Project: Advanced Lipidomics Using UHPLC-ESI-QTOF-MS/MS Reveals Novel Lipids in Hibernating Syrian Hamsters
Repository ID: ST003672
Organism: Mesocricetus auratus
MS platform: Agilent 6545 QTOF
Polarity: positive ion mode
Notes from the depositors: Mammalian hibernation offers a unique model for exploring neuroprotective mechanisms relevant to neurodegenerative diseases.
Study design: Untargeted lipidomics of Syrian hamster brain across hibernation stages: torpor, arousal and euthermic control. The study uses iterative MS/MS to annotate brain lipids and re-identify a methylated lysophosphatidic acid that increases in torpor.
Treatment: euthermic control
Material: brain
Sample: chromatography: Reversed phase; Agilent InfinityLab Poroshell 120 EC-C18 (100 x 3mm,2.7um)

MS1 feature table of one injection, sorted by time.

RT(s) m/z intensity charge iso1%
147 504.309 1.8e3 1 42
147 732.443 7.9e2 - -
148 411.321 1.2e3 - -
148 452.277 7.5e2 - -
149 428.383 1.2e3 - -
149 680.413 1.1e3 1 34
149 381.315 9.0e2 - -
150 446.359 8.5e2 - -
151 476.275 2.0e3 - -
151 546.354 1.7e3 1 30
151 399.358 1.5e3 - -
151 498.257 9.5e2 - -
151 694.427 8.2e2 1 52
151 210.113 7.0e2 - -
152 298.274 2.4e3 - -
152 496.420 1.9e3 1 44
152 381.240 1.6e3 - -
152 313.274 8.4e2 - -
152 463.339 7.6e2 - -
153 341.252 6.1e3 - -
153 580.360 5.8e3 1 30
153 357.240 2.8e3 - -
153 342.337 1.6e3 - -
153 433.274 1.3e3 - -
153 694.464 1.1e3 - -
153 252.159 8.3e2 - -
154 570.355 2.9e3 - -
154 393.312 1.4e3 - -
154 656.376 1.1e3 - -
154 519.412 9.6e2 - -
154 267.210 9.4e2 - -
154 591.403 8.6e2 - -
155 594.376 6.8e3 1 33
155 652.382 1.3e3 1 49
155 479.370 1.2e3 - -
155 670.392 1.0e3 - -
155 509.334 9.7e2 - -
155 700.418 9.5e2 - -
155 421.318 7.4e2 - -
155 376.318 7.2e2 - -
156 544.338 6.7e3 1 24
156 580.408 6.4e3 1 33
156 409.321 3.1e3 1 33
156 336.325 2.2e3 - -
156 349.211 2.2e3 - -
156 429.289 2.1e3 - -
156 378.312 2.1e3 1 30
156 431.215 1.2e3 - -
156 322.272 1.2e3 - -
156 437.351 8.2e2 - -
156 329.160 8.0e2 - -
157 600.324 5.1e3 1 32
157 395.305 3.0e3 1 31
157 443.305 2.4e3 1 27
157 504.308 2.3e3 1 32
157 534.296 2.2e3 - -
157 428.378 2.0e3 - -
157 423.337 1.9e3 - -
157 538.313 1.8e3 1 41
157 560.310 1.6e3 - -
157 638.279 1.4e3 - -
157 478.328 1.1e3 - -
157 626.329 1.1e3 - -
157 603.299 1.1e3 - -
157 356.318 1.0e3 - -
157 415.275 7.4e2 - -
157 129.110 7.2e2 - -
158 624.386 4.8e3 1 42
158 576.329 1.0e3 - -
158 646.369 7.8e2 - -
158 716.444 7.0e2 - -
159 528.308 4.7e3 1 39
159 714.433 1.4e3 - -
159 550.290 1.3e3 - -
159 638.366 1.2e3 - -
159 552.329 1.1e3 - -
159 533.431 7.0e2 - -
160 303.232 2.6e3 - -
160 476.373 2.2e3 1 35
160 361.285 1.2e3 - -
160 572.371 1.1e3 - -
160 299.270 1.1e3 - -
161 325.234 5.0e3 - -
161 316.321 2.7e3 1 25
161 443.345 1.1e3 - -
161 660.385 9.0e2 - -
161 336.312 8.8e2 - -
162 524.272 4.4e3 1 29
162 498.256 4.4e3 1 29
162 352.321 3.8e3 - -
162 339.289 2.4e3 - -
162 580.259 1.3e3 - -
162 606.274 1.0e3 - -
162 513.359 9.8e2 - -
162 319.283 8.5e2 - -
163 368.352 2.8e3 1 34
163 606.377 1.7e3 1 32
163 472.374 1.1e3 - -
163 436.281 1.0e3 - -
163 319.262 8.9e2 - -
163 526.313 7.3e2 - -
164 317.247 2.7e3 1 21
164 430.342 2.2e3 - -
164 620.392 1.7e3 1 37
164 372.289 9.2e2 - -
166 327.232 2.3e3 - -
166 552.307 2.0e3 - -
166 392.283 1.8e3 - -
166 311.258 1.7e3 1 26
166 344.258 1.1e3 - -
166 275.258 9.6e2 - -
166 574.287 9.2e2 - -
167 626.339 2.9e3 1 38
167 399.319 1.7e3 - -
167 608.389 1.6e3 1 29
167 470.386 1.2e3 - -
167 664.296 7.1e2 - -
168 604.322 2.5e3 - -
168 369.311 1.6e3 - -
168 365.287 1.2e3 - -
168 316.234 1.1e3 - -
168 636.422 1.1e3 - -
168 370.272 1.0e3 - -
168 648.288 8.5e2 - -
168 678.397 8.3e2 - -
168 616.361 7.8e2 - -
168 405.332 7.6e2 - -
169 324.289 2.3e3 - -
169 333.243 2.2e3 - -
169 618.337 1.7e3 1 34
169 622.406 1.5e3 1 32
169 382.342 1.4e3 - -
169 483.378 1.3e3 - -
169 626.304 1.2e3 - -
169 578.345 1.1e3 - -
169 640.319 8.6e2 - -
169 391.293 7.1e2 - -
170 572.371 5.3e3 1 33
170 341.263 2.6e3 - -
170 500.379 1.7e3 - -
170 648.349 1.1e3 - -
170 499.410 9.4e2 - -
170 286.310 8.5e2 - -
170 632.316 8.4e2 - -
171 646.408 3.2e3 1 40
171 610.335 2.7e3 1 35
171 660.422 2.6e3 1 41
171 325.286 2.1e3 1 21
171 383.337 1.7e3 1 33
171 357.242 1.2e3 - -
171 414.357 9.2e2 1 41
171 666.432 7.9e2 - -
172 623.316 2.5e3 1 35
172 584.328 2.4e3 - -
172 606.275 1.9e3 - -
172 645.297 1.4e3 - -
172 462.293 1.3e3 - -
172 323.269 1.3e3 - -
172 601.335 1.2e3 - -
173 712.220 1.2e3 - -
173 622.371 1.0e3 - -
173 695.358 9.9e2 - -
173 546.254 9.2e2 - -
173 538.362 9.1e2 - -
173 622.249 7.7e2 - -
173 566.260 7.3e2 - -
173 644.231 6.9e2 - -
175 548.296 4.3e3 1 30
175 552.306 3.7e3 1 28
175 570.278 2.0e3 - -
175 574.288 1.4e3 - -
175 592.260 1.0e3 - -
176 650.438 1.9e3 1 33
176 435.285 1.7e3 - -
176 356.280 7.8e2 - -
176 484.383 7.3e2 - -
177 604.360 2.1e3 1 46
177 560.334 7.4e2 - -
178 425.266 4.8e3 1 33
178 420.311 4.8e3 - -
178 300.290 3.9e3 1 24
178 491.384 2.4e3 1 44
178 403.285 1.6e3 - -
179 433.331 2.6e3 1 33
179 391.304 1.5e3 - -
179 415.320 1.2e3 - -
179 624.387 1.2e3 - -
179 427.383 9.5e2 - -
179 536.334 7.0e2 - -
180 660.423 5.8e3 1 34
180 461.360 3.8e3 1 28
180 455.313 3.6e3 1 31
180 457.318 3.3e3 1 30
180 403.306 1.7e3 - -
180 686.439 1.4e3 1 40
180 672.423 1.2e3 1 41
180 431.349 9.9e2 - -
180 157.141 7.7e2 - -
181 548.371 2.1e3 1 30
181 324.290 1.8e3 - -
